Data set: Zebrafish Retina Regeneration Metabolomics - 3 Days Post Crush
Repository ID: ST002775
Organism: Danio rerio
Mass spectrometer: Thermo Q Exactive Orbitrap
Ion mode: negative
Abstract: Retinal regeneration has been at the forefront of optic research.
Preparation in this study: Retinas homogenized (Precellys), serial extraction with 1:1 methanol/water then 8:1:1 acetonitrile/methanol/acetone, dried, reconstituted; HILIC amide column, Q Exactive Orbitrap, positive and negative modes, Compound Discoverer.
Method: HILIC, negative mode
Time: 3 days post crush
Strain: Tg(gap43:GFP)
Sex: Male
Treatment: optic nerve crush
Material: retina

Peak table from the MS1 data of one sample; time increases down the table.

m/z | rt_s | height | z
265.944 | 220 | 7.8e5 | -
542.158 | 220 | 4.2e5 | -
169.833 | 220 | 3.8e5 | -
203.056 | 220 | 3.4e5 | -
195.906 | 220 | 3.4e5 | 1
232.925 | 220 | 2.8e5 | -
179.038 | 220 | 2.7e5 | -
493.068 | 220 | 2.3e5 | -
463.148 | 220 | 2.1e5 | -
171.831 | 220 | 1.8e5 | -
180.956 | 220 | 1.8e5 | -
310.903 | 220 | 1.4e5 | -
138.987 | 222 | 6.0e5 | -
121.030 | 222 | 5.4e5 | -
226.083 | 222 | 4.2e5 | 1
168.041 | 222 | 2.5e5 | -
286.105 | 222 | 2.0e5 | -
156.912 | 222 | 1.9e5 | -
147.066 | 222 | 1.3e5 | -
336.899 | 222 | 1.3e5 | -
137.990 | 222 | 1.2e5 | -
204.942 | 223 | 9.1e5 | -
105.016 | 223 | 5.9e5 | -
277.156 | 223 | 4.3e5 | 1
136.107 | 223 | 4.3e5 | -
237.917 | 223 | 4.2e5 | -
104.020 | 223 | 2.4e5 | -
217.854 | 223 | 2.3e5 | -
330.920 | 223 | 1.9e5 | 1
166.021 | 223 | 1.8e5 | -
157.944 | 223 | 1.4e5 | -
165.076 | 223 | 1.1e5 | -
205.942 | 223 | 1.1e5 | -
216.854 | 224 | 1.1e6 | -
223.977 | 224 | 8.9e5 | -
167.836 | 224 | 4.9e5 | -
203.946 | 224 | 3.6e5 | -
355.026 | 224 | 2.7e5 | -
225.974 | 224 | 2.5e5 | -
116.972 | 224 | 2.4e5 | -
155.873 | 224 | 2.0e5 | -
333.044 | 224 | 2.0e5 | -
192.911 | 224 | 1.4e5 | -
255.823 | 224 | 1.3e5 | -
214.859 | 224 | 1.1e5 | -
164.983 | 224 | 1.0e5 | -
174.964 | 225 | 1.6e6 | -
101.060 | 225 | 1.6e6 | -
153.868 | 225 | 4.7e5 | -
155.865 | 225 | 3.6e5 | -
200.960 | 225 | 2.2e5 | -
139.997 | 225 | 1.4e5 | -
257.820 | 225 | 1.2e5 | -
265.948 | 225 | 1.2e5 | -
167.015 | 225 | 1.0e5 | -
626.348 | 226 | 1.6e6 | 1
262.061 | 226 | 3.5e5 | -
263.950 | 226 | 3.1e5 | -
167.017 | 226 | 2.8e5 | -
140.993 | 226 | 2.8e5 | -
660.262 | 226 | 2.5e5 | -
150.886 | 226 | 1.8e5 | -
152.883 | 226 | 1.7e5 | -
150.889 | 226 | 1.7e5 | -
192.052 | 226 | 1.7e5 | -
158.082 | 226 | 1.6e5 | -
275.105 | 226 | 1.4e5 | -
662.259 | 226 | 1.3e5 | -
264.058 | 226 | 1.1e5 | -
130.956 | 227 | 9.4e5 | -
137.891 | 227 | 7.1e5 | -
79.956 | 227 | 2.5e5 | -
580.452 | 227 | 1.9e5 | 1
173.004 | 227 | 1.9e5 | -
405.105 | 227 | 1.7e5 | -
208.048 | 227 | 1.6e5 | -
254.992 | 227 | 1.4e5 | -
201.053 | 227 | 1.2e5 | -
164.839 | 228 | 1.9e6 | -
92.927 | 228 | 1.8e6 | -
154.062 | 228 | 1.4e6 | -
235.059 | 228 | 1.1e6 | 1
94.924 | 228 | 1.1e6 | -
136.862 | 228 | 1.0e6 | -
441.082 | 228 | 7.9e5 | 1
283.069 | 228 | 5.5e5 | 1
576.288 | 228 | 3.5e5 | -
556.319 | 228 | 3.0e5 | 1
194.049 | 228 | 2.7e5 | -
123.901 | 228 | 2.0e5 | -
169.833 | 228 | 1.7e5 | -
196.895 | 228 | 1.2e5 | -
271.036 | 228 | 1.0e5 | -
136.861 | 229 | 3.5e5 | -
138.859 | 229 | 1.8e5 | -
219.078 | 229 | 1.1e5 | -
530.303 | 233 | 3.0e5 | 1
193.813 | 234 | 1.2e5 | -
108.919 | 234 | 1.1e5 | -
191.816 | 234 | 1.1e5 | -
